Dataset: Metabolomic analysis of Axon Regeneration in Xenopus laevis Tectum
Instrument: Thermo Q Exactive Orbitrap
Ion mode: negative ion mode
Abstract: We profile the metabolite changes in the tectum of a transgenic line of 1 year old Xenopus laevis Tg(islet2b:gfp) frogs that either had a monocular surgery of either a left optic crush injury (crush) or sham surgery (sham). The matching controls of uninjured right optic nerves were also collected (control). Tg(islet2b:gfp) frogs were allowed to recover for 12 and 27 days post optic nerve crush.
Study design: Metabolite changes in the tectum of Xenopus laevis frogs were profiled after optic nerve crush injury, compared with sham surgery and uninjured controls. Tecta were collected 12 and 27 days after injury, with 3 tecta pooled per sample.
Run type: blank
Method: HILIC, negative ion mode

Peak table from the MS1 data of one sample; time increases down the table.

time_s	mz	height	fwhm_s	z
133	108.9345	4.6e3	39	-
133	208.0593	4.5e3	19	-
133	484.2646	4.4e3	30	-
133	437.6878	4.3e3	22	-
133	243.7552	4.2e3	26	-
133	239.7603	4.2e3	26	-
133	143.8642	3.9e3	20	-
133	172.0972	3.9e3	17	-
133	172.0633	3.9e3	23	-
133	119.9460	3.7e3	36	-
133	218.0877	3.7e3	30	-
133	159.8445	3.7e3	14	-
133	132.8717	3.5e3	26	-
133	104.9527	3.4e3	24	-
133	518.0747	3.3e3	29	-
133	92.0066	3.0e3	28	-
133	154.9228	3.0e3	34	-
133	112.9965	2.7e3	22	-
133	90.9791	2.6e3	27	-
133	161.8491	2.6e3	22	-
133	245.9474	2.6e3	17	-
133	373.2151	2.5e3	16	-
133	132.8751	2.4e3	20	-
133	408.1795	2.4e3	20	-
133	313.7366	2.4e3	28	-
133	91.0110	2.4e3	17	-
133	499.2835	2.4e3	62	-
133	90.9935	2.3e3	24	-
133	445.6758	2.0e3	24	-
133	250.8843	1.8e3	45	-
133	321.9766	1.6e3	8	-
136	328.1282	2.0e4	26	-
136	250.1118	1.9e4	28	-
136	257.8194	1.9e4	22	-
136	176.8167	1.9e4	22	-
136	146.9378	1.8e4	11	-
136	512.3287	1.8e4	28	1
136	255.8223	1.6e4	22	-
136	336.0782	1.6e4	33	-
136	236.0959	1.6e4	28	1
136	189.9311	1.6e4	9	-
136	125.8981	1.5e4	22	-
136	309.9587	1.5e4	20	-
136	260.1407	1.4e4	30	1
136	248.9606	1.4e4	15	-
136	191.8546	1.3e4	20	-
136	182.8962	1.3e4	13	-
136	232.1091	1.3e4	30	-
136	314.1126	1.2e4	24	-
136	144.8940	1.1e4	29	-
136	246.1249	1.1e4	28	-
136	185.8652	9.2e3	11	-
136	231.9316	9.0e3	13	-
136	144.8927	8.6e3	29	-
136	129.9748	8.5e3	13	-
136	127.8963	8.5e3	24	-
136	209.0614	7.7e3	30	-
136	98.9056	7.6e3	28	-
136	321.1030	7.4e3	26	-
136	287.0783	7.1e3	20	-
136	259.8165	6.6e3	13	-
136	387.0784	6.5e3	26	-
136	258.9162	6.5e3	11	-
136	224.0772	6.3e3	26	-
136	192.9285	6.1e3	15	-
136	249.0994	6.0e3	28	-
136	264.1357	6.0e3	26	-
136	277.1308	5.6e3	24	-
136	219.0905	5.5e3	28	-
136	263.1153	5.4e3	28	-
136	238.8582	5.0e3	15	-
136	141.8672	4.8e3	13	-
136	248.8026	4.8e3	30	-
136	230.7662	4.7e3	22	-
136	318.0874	4.7e3	30	-
136	169.8734	4.6e3	13	-
136	423.2076	4.6e3	22	-
136	128.8772	4.5e3	20	-
136	287.1517	4.5e3	28	-
136	224.8267	4.5e3	24	-
136	210.8837	4.4e3	31	-
136	264.9348	4.3e3	20	-
136	165.9023	4.0e3	28	-
136	308.1715	4.0e3	24	-
136	419.2207	3.9e3	15	-
136	267.7483	3.8e3	26	-
136	121.9120	3.7e3	30	-
136	138.9059	3.6e3	13	-
136	179.8632	3.5e3	32	-
136	169.8345	3.4e3	40	-
136	326.8303	3.3e3	17	-
136	222.8297	3.3e3	30	-
136	240.8554	3.3e3	15	-
136	215.8684	3.1e3	15	-
136	309.0667	2.7e3	24	-
136	118.0137	2.7e3	28	-
136	144.0558	2.7e3	26	-
136	395.1760	2.5e3	22	-
136	350.0080	2.5e3	26	-
136	387.2309	2.4e3	22	-
